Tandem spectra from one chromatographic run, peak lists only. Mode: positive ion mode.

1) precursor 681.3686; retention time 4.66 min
**Vs (over 50%)** 621.3092
**S (20 to 50%)** 509.1852	565.2476
**M (5 to 20%)** 223.0518	271.2060	279.1151	335.1775	453.1242
**W (up to 5%)** 681.3688

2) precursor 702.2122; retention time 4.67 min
**Vs (over 50%)** 355.0707	371.1010	429.0889	445.1204	702.2125
**S (20 to 50%)** 223.0637	266.9993	281.0514	341.0184
**M (5 to 20%)** 667.1755

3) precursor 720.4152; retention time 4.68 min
**Vs (over 50%)** 720.4133
**M (5 to 20%)** 100.1134	621.3103
**W (up to 5%)** 83.0872	509.1876	565.2457	718.1137

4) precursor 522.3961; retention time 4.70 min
**Vs (over 50%)** 350.3700	368.3865	504.3873
**S (20 to 50%)** 184.0728	281.0632	504.3607
**M (5 to 20%)** 267.0009	415.1215	445.1316	487.2303

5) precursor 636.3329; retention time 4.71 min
**Vs (over 50%)** 619.2937
**S (20 to 50%)** 621.3038
**M (5 to 20%)** 337.1482	337.1646	589.2806	619.3289
**W (up to 5%)** 321.1561	509.1893	565.2610

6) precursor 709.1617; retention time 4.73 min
**Vs (over 50%)** 709.1675
**S (20 to 50%)** 88.1143
**M (5 to 20%)** 88.0762	622.3098
**W (up to 5%)** 89.1197	707.1631

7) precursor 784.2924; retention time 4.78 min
**Vs (over 50%)** 784.2907
**S (20 to 50%)** 611.0334
**M (5 to 20%)** 100.1129	460.9504	522.9612
**W (up to 5%)** 135.0639	599.0344	673.0560	677.0634	689.0945

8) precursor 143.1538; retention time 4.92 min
**Vs (over 50%)** 143.1535
**M (5 to 20%)** 59.0640	101.1087
**W (up to 5%)** 60.0463	84.0816	102.0867

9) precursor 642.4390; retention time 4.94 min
**Vs (over 50%)** 625.4030	625.4245	642.4332
**S (20 to 50%)** 505.3506	625.3200
**M (5 to 20%)** 105.0691	129.0518	385.3007	589.4875
**W (up to 5%)** 624.2905

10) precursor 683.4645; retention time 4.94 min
**Vs (over 50%)** 623.3144	683.4562
**S (20 to 50%)** 622.3120
**M (5 to 20%)** 59.0636	455.1191	511.1974	610.2886	621.3159	623.4231	623.4479

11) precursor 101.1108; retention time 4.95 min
**Vs (over 50%)** 101.1128
**S (20 to 50%)** 56.0608	59.0627	84.0901
**M (5 to 20%)** 55.0572
**W (up to 5%)** 83.0855

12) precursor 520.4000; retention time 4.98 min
**Vs (over 50%)** 88.1132	520.4048
**S (20 to 50%)** 88.0774	421.2398
**M (5 to 20%)** 100.1112	104.1046	133.0813	437.2490	503.3007	503.3321

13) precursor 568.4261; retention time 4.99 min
**Vs (over 50%)** 551.3115	568.4247
**S (20 to 50%)** 476.3515
**M (5 to 20%)** 145.1013	183.1130	197.1264	223.1397	461.1449	476.3838
**W (up to 5%)** 197.1348

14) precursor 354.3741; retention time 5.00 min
**Vs (over 50%)** 354.3706
**M (5 to 20%)** 211.1129	284.2966	296.1697	319.2844	337.2198
**W (up to 5%)** 87.0461	88.1153	100.1218	251.1322

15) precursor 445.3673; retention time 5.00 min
**Vs (over 50%)** 445.3647
**S (20 to 50%)** 139.0794	289.2918	307.3054
**M (5 to 20%)** 389.3173	428.3725
**W (up to 5%)** 69.0732	109.0619	123.0784	149.0996

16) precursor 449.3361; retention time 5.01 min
**Vs (over 50%)** 59.0633	449.3375
**S (20 to 50%)** 350.3577
**M (5 to 20%)** 366.2084

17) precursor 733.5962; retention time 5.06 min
**Vs (over 50%)** 675.5429
**S (20 to 50%)** 184.0729
**M (5 to 20%)** 733.5953

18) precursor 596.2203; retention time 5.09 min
**Vs (over 50%)** 519.1384
**S (20 to 50%)** 281.0525	355.0699	415.0359	503.1069	596.2135
**M (5 to 20%)** 73.0481	267.0016	445.1174	596.2289

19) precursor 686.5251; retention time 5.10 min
**Vs (over 50%)** 638.4531	675.5298	675.5515
**S (20 to 50%)** 184.0725	514.4427	545.4722	686.5234
**M (5 to 20%)** 100.1063	184.0833	675.5873

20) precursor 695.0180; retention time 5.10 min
**Vs (over 50%)** 579.5364	695.0194
**M (5 to 20%)** 474.4666	493.4750	654.4250	665.4819
**W (up to 5%)** 448.7771	492.4785	665.5201

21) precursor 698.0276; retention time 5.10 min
**Vs (over 50%)** 514.4598	638.4535
**M (5 to 20%)** 515.4666	639.4598

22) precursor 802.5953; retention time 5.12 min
**Vs (over 50%)** 784.5843	802.5884
**S (20 to 50%)** 184.0734

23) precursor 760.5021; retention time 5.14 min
**Vs (over 50%)** 760.5023
**S (20 to 50%)** 184.0727	702.5600
**M (5 to 20%)** 59.0630	601.5090	742.5430	743.5264
**W (up to 5%)** 601.5274	619.4653	700.4819

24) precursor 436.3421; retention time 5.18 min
**Vs (over 50%)** 149.0256	436.3369
**S (20 to 50%)** 391.2892
**M (5 to 20%)** 127.0776	167.0380	279.1635

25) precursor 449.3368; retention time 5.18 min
**Vs (over 50%)** 59.0631	366.2316	419.2375
**S (20 to 50%)** 350.3498
**M (5 to 20%)** 162.9427	419.2252

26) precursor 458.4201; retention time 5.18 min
**Vs (over 50%)** 458.4165
**S (20 to 50%)** 174.1495
**M (5 to 20%)** 325.3139
**W (up to 5%)** 100.1121	156.1416

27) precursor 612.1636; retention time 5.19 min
**Vs (over 50%)** 281.0514	297.0829	355.0701
**S (20 to 50%)** 223.0632	595.1385	612.1643
**M (5 to 20%)** 207.0318	266.9989	299.0624	373.0813

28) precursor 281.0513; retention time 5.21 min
**Vs (over 50%)** 281.0526
**S (20 to 50%)** 248.9895	265.0239
**M (5 to 20%)** 73.0471	205.0174	265.0110
**W (up to 5%)** 190.9971	203.0093	205.0091	207.0187

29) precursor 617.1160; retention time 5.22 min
**Vs (over 50%)** 617.1171
**M (5 to 20%)** 282.0443	283.0485	284.0542	300.0820	357.0668	358.0674	600.1408
**W (up to 5%)** 299.0670	360.0579

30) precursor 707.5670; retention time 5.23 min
**Vs (over 50%)** 707.5692
**S (20 to 50%)** 648.4938
**M (5 to 20%)** 524.5006
**W (up to 5%)** 184.0740	494.4938	500.4839	518.4880	648.5168	648.5445	677.9874

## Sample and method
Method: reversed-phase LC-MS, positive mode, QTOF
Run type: pooled QC
Study: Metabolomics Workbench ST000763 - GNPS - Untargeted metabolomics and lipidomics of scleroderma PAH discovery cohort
